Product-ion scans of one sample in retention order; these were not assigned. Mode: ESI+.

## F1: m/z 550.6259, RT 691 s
MZ = [87.0237,90.9586,146.9986,177.0525,183.1890,185.8734,206.9005,216.9117,244.0397,252.9551,254.8177,257.2543,268.9949,282.3052,285.9645,296.3303,296.8918,297.3098,311.8809,315.0380,354.0548,354.8970,355.1891,376.2407,384.7639,419.2575,425.1682,431.0376,469.9865,481.1973,506.5579,525.8154,529.3953,534.5580,548.5704,550.6232];
intensity = [170,154,132,146,110,113,127,492,173,146,113,214,142,139,151,132,154,137,120,175,118,110,137,154,115,115,113,132,120,122,207,166,127,154,132,999];

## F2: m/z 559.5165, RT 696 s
MZ = [103.9959,110.0528,119.0697,134.0065,134.9827,138.8888,158.9554,162.0368,184.1834,191.0175,191.0645,206.9589,216.9120,216.9451,218.9109,226.9362,233.0132,234.9795,242.8549,244.8324,257.1086,287.0145,295.0964,295.8819,297.2141,301.9970,313.0090,315.0276,326.8293,346.2027,367.2263,377.8274,399.1446,411.2169,480.2126,559.5167];
intensity = [129,120,108,167,145,118,133,163,108,136,118,156,226,111,212,172,156,118,118,106,154,113,156,106,122,122,111,124,127,165,142,122,120,113,131,999];

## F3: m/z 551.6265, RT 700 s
MZ = [80.0946,129.0389,134.0024,134.9985,140.8895,162.0352,166.9882,176.0562,177.1055,197.0709,208.8793,216.9093,218.9089,220.9480,233.0125,233.9013,242.8759,256.9286,273.9698,276.9294,279.1403,287.0912,288.9314,296.3125,314.9350,326.8715,341.9133,348.9888,349.2340,355.0722,358.9976,380.9278,416.9803,495.2296,534.5982,551.6238];
intensity = [338,222,237,210,218,222,207,259,267,225,214,406,210,229,188,233,240,244,188,210,210,195,192,237,207,210,210,289,229,255,267,252,207,210,274,999];

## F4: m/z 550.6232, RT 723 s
MZ = [90.9567,147.0004,147.9976,158.9512,161.0232,162.0390,176.0458,190.0104,191.0037,193.0009,208.8778,213.0967,216.9125,217.9120,219.9151,221.0014,232.8871,237.1507,254.0183,254.8205,256.2538,282.2982,293.1354,298.0023,298.3437,313.8672,320.8580,334.1978,334.8304,345.1043,415.2693,469.3611,470.1237,496.5404,503.0556,550.6239];
intensity = [232,152,107,100,118,100,109,120,123,125,109,102,173,157,125,102,102,134,148,109,145,120,148,111,107,173,136,102,107,141,102,129,109,102,109,999];

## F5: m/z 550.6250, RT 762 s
MZ = [133.0697,138.8931,148.9181,158.9536,163.1264,197.0877,204.9798,216.9094,218.9086,219.0109,232.9446,247.1328,254.2665,257.0817,267.2691,275.1491,282.8360,283.1269,283.3143,295.3040,296.0047,299.3110,299.3557,301.1194,303.1720,315.1855,319.0407,380.1989,421.1393,487.5446,494.5531,499.2059,522.5647,532.3944,548.5740,550.6225];
intensity = [138,103,98,118,147,105,158,125,203,134,116,98,214,107,100,158,98,116,149,114,114,123,156,107,174,105,127,112,114,109,147,136,100,158,114,999];

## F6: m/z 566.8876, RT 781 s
MZ = [89.0386,90.9560,96.9010,107.0760,155.1646,158.9495,162.0344,162.9854,165.1059,166.0858,176.0278,184.8803,187.1417,195.9541,226.9384,230.9924,259.8824,270.2684,281.2837,282.2769,283.3153,284.2764,287.2843,295.1342,299.2981,300.2897,309.3133,310.3045,310.3525,316.0803,327.3258,371.1571,383.1324,388.1802,564.3790,564.6071];
intensity = [120,135,163,144,135,125,175,135,128,125,120,175,130,120,409,125,139,123,137,347,137,158,170,125,222,132,135,999,128,116,175,191,120,135,130,170];

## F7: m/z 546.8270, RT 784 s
MZ = [140.1851,147.9809,152.0007,155.0058,166.0829,184.9692,192.0274,205.0428,210.0549,216.9090,218.9105,224.0294,226.9422,229.9387,230.9225,233.0664,254.2784,254.9827,255.2177,256.9547,264.8408,268.2910,270.2712,286.0417,286.9772,291.9729,296.9020,298.3394,301.3338,340.0308,380.9208,413.2144,415.1847,421.9932,438.4527,503.1587];
intensity = [500,558,411,588,431,431,431,441,431,999,470,460,548,588,431,558,460,460,401,529,401,460,490,539,411,500,529,500,450,509,480,744,460,411,401,568];

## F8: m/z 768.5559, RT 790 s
MZ = [87.0237,111.1022,120.9484,146.9642,163.9962,164.1058,184.0625,184.9909,194.9032,194.9908,198.9624,216.9118,217.9153,218.9083,226.9443,228.9420,239.2528,309.2778,332.8331,362.9217,363.0854,368.7896,400.8260,426.9079,468.8020,561.5339,577.5150,578.5156,627.5400,628.5241,629.5452,707.4939,708.4973,708.6201,725.5031,768.5551];
intensity = [93,73,79,73,86,74,999,88,74,256,80,168,86,70,223,76,70,71,70,149,76,75,70,79,83,73,202,120,113,94,70,93,125,73,85,169];

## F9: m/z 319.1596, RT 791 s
MZ = [96.0278,108.0697,110.0422,121.0235,129.0368,149.0589,154.1825,177.0788,177.9263,187.0188,196.0872,211.0701,212.0955,212.9952,213.1013,214.1078,215.0784,236.0976,236.1202,237.1049,238.1023,239.1053,247.1268,249.1105,250.1053,260.1061,262.1023,263.0997,278.1334,279.1413,286.0852,302.1347,305.1277,311.1718,317.1425,319.1603];
intensity = [93,72,79,89,68,70,88,72,80,64,67,71,199,72,281,241,103,151,78,209,117,85,70,85,113,74,74,71,174,83,104,117,74,101,97,999];

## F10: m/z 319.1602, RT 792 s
MZ = [49.9371,130.9205,131.0456,144.8822,149.0858,160.0586,173.0961,174.0574,175.1055,177.7939,184.8704,198.0856,201.1049,203.0861,212.0952,212.1432,213.1035,214.1049,225.1079,230.1407,236.0895,237.1039,237.1448,238.1046,239.1020,259.1293,261.1494,262.1050,265.0155,278.1429,279.1355,286.1123,302.1340,303.1309,317.1762,319.1609];
intensity = [62,56,69,64,71,90,63,88,67,66,63,73,62,66,106,56,337,61,52,58,78,178,67,150,162,54,69,68,73,100,118,53,64,54,64,999];

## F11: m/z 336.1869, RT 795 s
MZ = [58.9492,83.0416,107.0444,108.0305,121.0083,124.0689,131.0420,132.0559,134.0602,143.0431,145.0570,146.0620,149.0586,152.0694,171.0802,172.0761,186.0958,187.0734,189.1093,197.0629,199.0943,210.0693,213.1030,214.0965,216.1025,230.1279,251.1372,253.9837,254.1369,254.1770,255.1191,278.1281,294.1714,295.1526,296.1444,336.1822];
intensity = [161,175,143,127,117,154,159,140,134,177,143,150,163,127,138,226,131,120,140,131,117,136,396,157,124,384,134,163,161,136,325,214,147,136,999,417];

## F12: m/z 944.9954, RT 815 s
MZ = [101.0485,140.0768,152.0473,186.1662,201.1106,216.0761,217.0825,219.0701,239.0928,301.2061,313.1916,314.1704,333.2756,345.2524,346.1728,349.2235,365.9812,383.0927,457.1760,472.1047,485.2173,548.5190,563.3536,576.0696,687.8038,701.2624,704.6989,710.5687,750.7146,786.6357,796.5858,831.6595,863.6288,865.8385,894.5416,944.9993];
intensity = [492,338,279,477,389,316,301,286,514,264,397,389,316,419,338,323,426,463,411,272,404,675,286,264,404,301,279,338,397,323,316,264,272,264,286,999];

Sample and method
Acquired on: maXis
This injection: method: C18 reversed-phase, positive ESI, maXis qTOF; run type: pooled QC
Data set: Cross Sectional CF Sputum Samples
Tags: cystic fibrosis, sputum
